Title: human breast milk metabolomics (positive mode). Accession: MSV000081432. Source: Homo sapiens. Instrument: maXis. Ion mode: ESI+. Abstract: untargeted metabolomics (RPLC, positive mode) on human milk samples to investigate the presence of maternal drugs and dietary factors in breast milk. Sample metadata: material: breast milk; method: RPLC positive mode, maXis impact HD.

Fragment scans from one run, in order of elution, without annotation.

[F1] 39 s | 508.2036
103.054 127
120.080 999
121.082 147
131.047 90
132.052 63
145.050 65
147.030 60
149.058 78
166.086 736
167.090 108
210.050 62
276.991 72
279.044 130
365.107 61

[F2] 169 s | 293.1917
79.055 72
99.044 144
100.048 115
102.092 903
123.116 306
124.124 91
128.105 107
145.050 803
146.054 91
147.055 75
193.137 105
202.108 999
203.112 88
228.121 75

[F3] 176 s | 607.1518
94.102 51
199.021 47
208.082 44
226.029 127
228.017 44
267.952 49
281.983 42
301.074 999
302.077 181
303.071 86
304.088 62
329.070 52
330.071 90
509.109 51

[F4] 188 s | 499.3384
102.092 529
123.112 89
124.120 141
128.103 99
172.986 97
184.169 163
198.147 999
199.152 343
302.194 101
305.079 111
363.021 89
420.848 108
430.296 89
499.337 229

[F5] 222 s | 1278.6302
84.084 262
138.055 270
168.063 273
183.147 264
204.084 754
286.173 337
366.136 359
632.348 253
858.919 384
859.393 239
876.942 228
960.281 214
1232.001 295
1278.638 999

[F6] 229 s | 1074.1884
86.097 38
133.060 43
138.057 96
168.063 39
169.137 39
183.149 200
184.155 43
204.088 100
211.144 206
286.175 999
287.180 205
366.140 85
385.244 80
512.193 46

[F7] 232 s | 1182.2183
111.058 130
119.048 143
126.054 165
136.075 209
138.055 548
144.066 137
144.092 124
168.065 455
183.150 158
186.076 315
204.088 999
274.096 175
286.172 225
366.139 469

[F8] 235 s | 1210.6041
126.054 211
136.076 219
138.054 999
144.062 241
168.066 708
169.133 169
183.148 292
186.073 648
204.087 847
211.146 164
286.179 233
287.180 236
366.140 426
1058.516 220

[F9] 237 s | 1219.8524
126.055 392
138.055 521
139.059 153
168.066 387
186.076 399
204.087 747
211.145 224
212.102 143
274.090 145
286.175 397
287.177 168
366.139 999
385.251 198
569.223 181

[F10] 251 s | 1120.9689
138.065 128
168.070 306
199.182 220
271.183 141
306.122 154
311.088 235
313.237 156
333.069 999
334.073 143
355.056 319
356.056 152
366.133 189
862.482 181
1053.078 229

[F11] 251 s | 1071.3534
129.104 188
149.073 160
187.145 134
215.143 212
230.119 170
260.108 173
311.079 244
333.067 999
334.067 128
355.050 170
383.162 167
652.433 137
676.386 147
843.974 149

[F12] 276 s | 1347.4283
86.095 308
119.050 257
120.081 452
126.056 271
129.102 524
136.075 517
138.054 999
144.067 473
159.093 294
168.068 610
186.076 517
204.087 512
366.138 378
1306.195 232

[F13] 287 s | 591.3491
105.070 49
117.069 49
233.133 226
234.136 34
278.190 999
279.194 305

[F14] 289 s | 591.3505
91.065 77
102.074 98
104.106 81
105.068 76
114.133 98
117.067 131
164.074 73
191.086 106
233.134 124
234.136 70
278.189 999
279.192 167
366.872 70
429.875 72

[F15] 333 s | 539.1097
135.077 118
156.987 120
193.051 144
281.066 137
344.904 120
416.946 144
420.167 137
442.120 120
450.084 157
452.141 176
455.223 123
464.100 174
486.119 122
539.107 999

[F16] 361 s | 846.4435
107.085 31
119.086 999
120.088 114
129.054 48
135.081 381
136.085 45
147.067 67
281.138 262
282.143 33
415.212 665
416.214 172
417.220 36
437.193 274

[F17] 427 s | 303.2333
96.058 113
121.013 298
130.079 129
137.008 788
139.012 125
145.104 120
151.015 130
153.003 496
155.023 285
156.018 202
171.013 999
172.991 117
219.087 167
238.109 124

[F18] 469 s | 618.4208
119.085 555
141.962 474
185.896 503
209.118 562
247.206 540
251.012 474
291.227 777
303.163 555
356.052 496
393.976 999
457.992 599
460.941 592
540.005 918
558.020 644

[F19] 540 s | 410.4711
157.019 99
158.998 93
166.094 99
173.010 94
184.073 148
187.091 93
193.195 94
242.292 190
271.183 103
279.090 90
339.816 97
357.855 97
365.282 91
410.472 999

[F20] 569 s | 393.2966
86.063 63
89.069 51
126.870 57
133.103 59
146.996 56
149.024 999
150.029 138
163.145 47
167.035 82
184.071 78
185.125 46
194.091 48
282.190 48
393.299 301

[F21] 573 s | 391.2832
86.097 102
98.128 71
101.062 67
149.023 999
150.027 110
158.078 80
184.073 114
184.886 101
185.014 78
203.057 68
264.273 101
335.292 94
389.247 102
389.341 75

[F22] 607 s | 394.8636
132.063 723
134.096 999
156.074 629
161.128 612
163.074 646
174.995 698
175.147 612
189.089 568
201.003 525
222.115 620
226.944 732
323.254 664
324.231 560
349.242 594

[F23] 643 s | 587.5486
66.061 72
77.080 76
189.163 68
287.922 55
289.101 67
365.100 58
417.364 68
464.400 63
467.176 63
501.397 66
541.406 57
543.415 93
585.468 84
587.546 999

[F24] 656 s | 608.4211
89.071 57
91.057 70
149.136 74
174.932 57
191.183 60
193.120 72
277.215 65
307.233 54
309.170 54
311.298 57
331.226 77
605.427 76
606.689 56
608.419 999

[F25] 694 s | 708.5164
383.172 70
439.203 333
440.211 128
495.269 919
496.274 370
497.276 133
551.331 827
552.332 514
607.394 999
608.395 348
609.389 79
663.457 534
664.462 312
665.471 144

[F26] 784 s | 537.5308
88.997 118
155.061 102
156.048 117
179.104 95
223.086 111
254.235 117
281.292 264
282.279 999
283.279 179
284.284 104
299.304 383
365.420 98
491.265 102
535.322 251

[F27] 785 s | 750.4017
109.097 51
131.073 59
247.206 57
293.138 66
617.506 95
708.922 62
709.372 999
710.374 533
710.465 57
711.376 599
712.378 174
713.380 75
713.419 61
750.405 113

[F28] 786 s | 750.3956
115.113 31
117.087 34
325.158 31
380.919 41
394.050 33
530.222 35
625.425 32
693.332 51
709.369 999
710.375 353
711.371 441
712.372 175
713.379 47
750.390 32

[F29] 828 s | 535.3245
165.086 143
198.088 154
233.093 177
277.180 193
282.284 148
288.945 133
365.106 172
397.227 172
444.254 143
445.281 174
461.176 143
492.256 146
532.398 177
535.324 999

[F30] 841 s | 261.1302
90.966 69
105.067 75
122.064 72
145.069 77
146.071 76
161.096 69
164.110 75
167.076 71
178.151 69
179.104 84
220.165 72
259.114 81
259.206 73
261.130 999
